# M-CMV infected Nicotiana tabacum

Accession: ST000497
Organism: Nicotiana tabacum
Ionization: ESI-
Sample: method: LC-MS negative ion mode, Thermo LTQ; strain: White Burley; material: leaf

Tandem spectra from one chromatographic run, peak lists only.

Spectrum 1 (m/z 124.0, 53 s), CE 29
61.7/100
78.9/13
79.8/58
123.8/10

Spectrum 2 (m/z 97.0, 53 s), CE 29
52.7/2
96.9/100

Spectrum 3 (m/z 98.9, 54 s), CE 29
54.8/2
98.7/100

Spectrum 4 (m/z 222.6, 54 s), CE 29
178.3/57
178.9/100
199.8/11
204.8/11
208.9/35
209.9/6
222.8/28

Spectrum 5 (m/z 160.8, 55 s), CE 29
100.7/4
116.7/100
130.9/8
132.8/4

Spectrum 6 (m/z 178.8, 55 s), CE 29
88.8/7
118.9/6
134.8/100
142.9/12
160.8/18

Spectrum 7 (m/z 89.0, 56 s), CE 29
87.8/13
88.7/100

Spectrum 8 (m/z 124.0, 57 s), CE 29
61.7/100
79.6/81
104.8/5
123.8/11

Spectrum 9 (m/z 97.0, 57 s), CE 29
52.8/2
96.9/100

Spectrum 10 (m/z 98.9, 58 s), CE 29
54.8/3
98.7/100

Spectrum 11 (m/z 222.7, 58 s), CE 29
178.7/100
199.9/7
204.8/10
209.0/18
223.0/12

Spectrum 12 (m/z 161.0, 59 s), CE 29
88.8/5
100.8/5
112.9/5
116.8/100
130.8/12
132.9/5

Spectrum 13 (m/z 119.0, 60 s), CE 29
58.8/17
60.7/3
72.9/6
73.8/23
74.8/26
75.8/2
87.6/3
88.8/7
90.9/2
100.9/37
118.9/100

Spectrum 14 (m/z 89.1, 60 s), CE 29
76.9/1
88.7/100

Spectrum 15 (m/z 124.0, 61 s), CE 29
61.6/100
79.6/76
104.8/5
123.8/12

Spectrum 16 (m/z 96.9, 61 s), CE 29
52.7/2
96.7/100

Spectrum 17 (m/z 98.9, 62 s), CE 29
54.8/3
98.8/100

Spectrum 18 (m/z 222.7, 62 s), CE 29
161.0/4
178.8/100
181.0/7
200.0/5
204.9/8
208.8/6
222.8/9

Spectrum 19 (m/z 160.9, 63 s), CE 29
88.9/4
96.8/5
100.7/6
112.9/6
116.9/100
130.9/19
132.8/10
142.9/6
160.9/5

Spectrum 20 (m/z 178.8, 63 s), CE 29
88.8/7
118.8/7
134.6/100
142.9/13
160.9/19

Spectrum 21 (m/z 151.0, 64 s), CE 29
99.9/4
150.9/100

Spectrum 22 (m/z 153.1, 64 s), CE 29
50.7/20
51.7/47
99.7/10
100.9/8
108.9/3
134.0/2
153.0/100

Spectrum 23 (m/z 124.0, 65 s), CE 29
61.7/100
79.6/75
104.9/6
123.9/14

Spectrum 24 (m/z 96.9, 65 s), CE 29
52.8/2
96.7/100

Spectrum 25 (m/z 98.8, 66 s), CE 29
54.8/3
98.7/100

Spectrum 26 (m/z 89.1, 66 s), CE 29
87.7/12
88.7/100

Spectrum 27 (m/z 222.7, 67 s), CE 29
178.7/100
205.1/5
209.1/9
222.9/5

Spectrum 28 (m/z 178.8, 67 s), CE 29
88.7/12
118.9/10
134.8/100
142.9/18
160.9/34

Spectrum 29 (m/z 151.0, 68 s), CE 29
58.9/1
88.8/3
99.2/6
100.0/14
100.9/1
106.2/3
106.9/1
118.9/4
120.9/3
121.8/5
123.0/2
124.0/1
130.9/2
132.1/5
132.8/8
135.9/2
142.1/1
150.9/100

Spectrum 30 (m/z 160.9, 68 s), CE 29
72.7/5
96.9/6
100.8/6
112.9/5
116.8/100
130.8/15
132.9/8
142.7/5
161.0/6
